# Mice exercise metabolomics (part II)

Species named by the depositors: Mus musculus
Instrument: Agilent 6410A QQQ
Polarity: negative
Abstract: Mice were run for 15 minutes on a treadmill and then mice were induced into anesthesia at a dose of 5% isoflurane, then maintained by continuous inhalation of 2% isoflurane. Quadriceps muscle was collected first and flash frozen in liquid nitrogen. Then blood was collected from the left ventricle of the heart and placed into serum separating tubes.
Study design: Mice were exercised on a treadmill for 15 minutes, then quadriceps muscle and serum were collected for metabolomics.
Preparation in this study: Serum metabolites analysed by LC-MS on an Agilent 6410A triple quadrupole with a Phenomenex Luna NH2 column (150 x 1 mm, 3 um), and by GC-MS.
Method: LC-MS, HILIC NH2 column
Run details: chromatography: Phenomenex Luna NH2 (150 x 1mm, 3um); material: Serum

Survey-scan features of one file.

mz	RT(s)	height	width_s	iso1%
263.054	1960	1.1e3	9	-
257.926	1960	9.5e2	31	-
121.032	1960	9.4e2	67	-
292.892	1960	7.5e2	18	-
325.024	1961	1.5e3	14	-
174.961	1961	8.9e2	6	-
130.995	1962	1.1e3	40	-
330.084	1962	7.2e2	50	-
259.924	1963	7.4e2	17	-
230.991	1965	9.3e2	10	-
271.089	1966	9.1e2	40	-
134.897	1967	2.0e3	75	-
177.044	1967	1.1e3	17	-
332.919	1967	7.7e2	32	-
356.996	1967	6.7e2	16	-
171.141	1968	2.0e3	76	-
209.937	1968	1.5e3	46	-
339.037	1968	1.3e3	128	-
313.913	1968	8.4e2	20	-
380.977	1968	7.1e2	37	-
257.931	1969	8.9e2	12	-
327.020	1969	8.7e2	45	-
265.150	1970	1.3e3	41	-
311.912	1970	8.6e2	41	-
284.272	1971	7.9e2	22	-
234.006	1971	7.6e2	13	-
136.939	1972	1.2e3	87	-
744.954	1972	9.0e2	139	-
141.022	1972	7.5e2	8	-
193.056	1973	1.9e3	27	-
129.094	1973	1.1e3	157	-
364.890	1973	9.4e2	8	-
162.845	1975	7.2e2	9	-
330.981	1977	9.9e2	11	-
364.892	1977	8.5e2	96	-
345.091	1978	1.2e3	20	-
263.061	1979	1.1e3	10	-
225.081	1979	9.1e2	32	-
180.991	1980	8.3e2	37	-
276.050	1980	7.1e2	15	-
272.884	1981	1.7e3	12	-
274.054	1981	1.2e3	21	-
214.915	1981	9.0e2	32	-
173.960	1981	7.8e2	15	-
316.063	1982	6.8e2	14	-
199.172	1983	1.2e3	113	-
271.162	1983	7.5e2	10	-
356.994	1983	7.4e2	8	-
193.056	1984	2.0e3	98	-
209.068	1984	9.9e2	43	-
326.030	1984	7.2e2	33	-
289.909	1984	6.9e2	22	-
250.042	1985	6.6e2	8	-
233.929	1986	2.0e3	41	-
129.096	1986	9.1e2	11	-
198.960	1986	6.6e2	27	-
332.917	1987	8.5e2	34	-
263.056	1988	1.1e3	7	-
195.815	1989	1.7e3	15	-
272.887	1989	1.3e3	82	-
325.022	1990	1.5e3	10	-
997.014	1990	1.1e3	208	-
248.046	1991	1.7e3	106	-
193.058	1991	1.6e3	8	-
174.958	1991	9.2e2	31	-
173.963	1991	7.8e2	15	-
806.997	1991	6.8e2	8	-
235.182	1992	1.0e3	10	-
196.908	1992	7.2e2	12	-
336.901	1994	2.1e3	58	-
227.205	1994	1.2e3	31	-
121.032	1995	1.1e3	55	-
265.149	1995	1.0e3	9	-
162.842	1995	9.2e2	17	-
160.844	1996	1.0e3	40	-
345.093	1996	9.9e2	17	-
292.894	1996	8.1e2	33	-
271.158	1998	7.4e2	9	-
208.074	1999	1.9e3	84	-
180.991	1999	1.2e3	18	-
284.271	1999	7.5e2	10	-
334.149	1999	6.9e2	13	-
162.845	2000	8.6e2	11	-
195.035	2000	7.7e2	6	-
288.072	2000	6.7e2	35	-
171.143	2001	1.9e3	35	-
233.926	2001	1.5e3	20	-
314.907	2001	1.1e3	86	-
141.020	2001	8.6e2	23	-
136.893	2001	7.6e2	38	-
380.979	2002	6.7e2	16	-
263.057	2003	1.2e3	21	-
271.089	2003	8.6e2	24	-
144.067	2003	7.0e2	24	-
287.913	2004	1.6e3	18	-
199.808	2004	1.0e3	65	-
330.083	2004	7.8e2	17	-
193.059	2005	1.6e3	13	-
544.968	2005	7.0e2	42	-
211.933	2007	7.5e2	11	-
257.928	2008	9.4e2	77	-
644.959	2008	6.8e2	55	-
174.956	2009	7.5e2	17	-
339.033	2010	1.1e3	14	-
855.977	2010	6.7e2	18	-
329.097	2011	8.9e2	39	-
180.996	2011	8.1e2	32	-
327.021	2013	9.0e2	8	-
694.956	2013	6.9e2	116	-
199.807	2014	1.1e3	16	-
241.219	2014	1.0e3	29	-
174.959	2015	9.1e2	9	-
310.905	2015	7.0e2	43	-
130.995	2016	1.1e3	105	-
209.940	2016	1.0e3	10	-
806.988	2017	8.2e2	64	-
280.984	2017	6.5e2	10	-
195.038	2017	6.5e2	9	-
345.095	2018	9.6e2	15	-
284.270	2019	8.8e2	32	-
341.036	2020	7.0e2	30	-
594.960	2020	6.9e2	27	-
250.044	2021	7.4e2	46	-
276.058	2021	7.2e2	17	-
230.990	2024	1.1e3	74	-
160.846	2024	8.1e2	9	-
259.925	2024	6.7e2	11	-
494.970	2025	6.6e2	16	-
194.908	2027	2.0e3	65	-
272.883	2027	1.0e3	9	-
234.010	2027	6.9e2	12	-
235.184	2028	1.4e3	72	-
209.071	2028	1.1e3	20	-
265.149	2028	9.2e2	10	-
327.020	2029	6.8e2	27	-
958.972	2030	1.8e3	49	-
274.054	2030	1.4e3	58	-
292.892	2030	9.0e2	43	-
316.066	2030	7.5e2	48	-
116.930	2030	6.6e2	5	-
310.902	2031	6.7e2	21	-
339.037	2034	1.3e3	39	-
195.813	2035	2.0e3	71	-
174.960	2035	8.1e2	10	-
135.973	2035	6.9e2	47	-
235.186	2036	1.1e3	12	-
394.976	2036	6.6e2	37	-
263.058	2037	1.2e3	13	-
287.913	2037	1.1e3	31	-
345.094	2037	7.5e2	8	-
313.910	2037	7.0e2	20	-
336.902	2038	1.6e3	9	-
199.807	2038	1.2e3	30	-
121.033	2038	1.0e3	29	-
329.093	2038	8.5e2	37	-
195.034	2038	8.2e2	16	-
227.206	2039	9.7e2	8	-
265.152	2039	9.6e2	18	-
332.919	2039	8.5e2	44	-
171.141	2040	1.8e3	50	-
345.090	2040	1.0e3	70	-
314.907	2041	1.3e3	57	-
211.066	2041	6.9e2	31	-
311.912	2042	7.7e2	30	-
444.975	2042	6.7e2	13	-
209.072	2043	9.2e2	12	-
180.992	2043	9.0e2	53	-
141.019	2044	9.6e2	18	-
196.908	2044	7.1e2	18	-
312.911	2046	2.0e3	45	-
330.920	2046	1.9e3	37	-
208.073	2046	1.7e3	29	-
234.004	2046	7.4e2	10	-
136.894	2047	1.0e3	16	-
134.898	2049	2.1e3	32	-
336.901	2049	1.8e3	42	-
256.239	2049	1.5e3	138	-
162.841	2049	8.5e2	61	-
292.896	2049	7.4e2	12	-
248.046	2050	1.8e3	17	-
280.986	2050	9.6e2	47	-
196.904	2050	6.8e2	25	-
280.984	2051	8.3e2	12	-
356.996	2051	6.5e2	36	-
227.203	2052	1.2e3	49	-
968.002	2052	7.7e2	44	-
214.918	2052	7.3e2	6	-
129.097	2053	9.3e2	20	-
284.270	2053	8.4e2	15	-
316.065	2053	6.5e2	39	-
327.023	2054	7.2e2	8	-
136.894	2056	7.2e2	5	-
173.959	2057	8.7e2	27	-
325.022	2058	1.8e3	76	-
233.925	2058	1.5e3	17	-
330.976	2058	1.0e3	23	-
160.843	2058	8.7e2	23	-
256.238	2059	1.5e3	27	-
121.031	2059	8.7e2	20	-
286.105	2059	6.7e2	17	-
196.906	2060	7.4e2	22	-
284.273	2060	6.5e2	6	-
329.097	2061	8.2e2	13	-
271.160	2062	1.1e3	67	-
136.938	2062	9.8e2	40	-
174.955	2062	7.4e2	14	-
365.037	2063	6.6e2	9	-
209.068	2064	8.9e2	22	-
259.923	2064	6.6e2	35	-
287.915	2065	1.2e3	27	-
177.042	2065	1.0e3	22	-
265.149	2065	1.0e3	26	-
326.028	2065	6.6e2	17	-
356.997	2066	6.4e2	15	-
248.045	2067	1.5e3	10	-
227.202	2067	1.1e3	8	-
235.183	2067	1.0e3	41	-
257.925	2067	7.2e2	12	-
334.148	2067	7.0e2	20	-
233.925	2068	1.6e3	10	-
230.987	2068	1.0e3	18	-
330.976	2069	8.4e2	9	-
329.092	2069	8.0e2	25	-
332.916	2069	7.6e2	27	-
209.935	2071	1.2e3	20	-
195.036	2071	6.9e2	27	-
195.812	2073	1.8e3	26	-
233.000	2073	1.0e3	7	-
327.025	2073	7.7e2	21	-
326.029	2073	7.5e2	6	-
257.925	2074	7.8e2	9	-
287.918	2075	1.0e3	14	-
174.959	2075	9.2e2	9	-
214.917	2075	8.2e2	9	-
59.020	2076	8.8e2	5	-
130.998	2076	8.3e2	11	-
339.041	2079	1.1e3	17	-
274.055	2081	1.5e3	15	-
162.845	2082	7.2e2	20	-
311.913	2083	6.9e2	13	-
248.047	2084	1.6e3	9	-
214.919	2084	8.9e2	13	-
265.153	2085	1.1e3	8	-
185.155	2086	7.2e2	12	-
250.041	2086	7.1e2	12	-
326.030	2086	6.9e2	12	-
180.990	2088	9.0e2	13	-
394.978	2089	6.7e2	18	-
330.980	2090	7.2e2	4	-
272.884	2092	9.4e2	13	-
130.994	2092	9.3e2	7	-
272.889	2093	7.3e2	13	-
234.006	2095	7.7e2	15	-
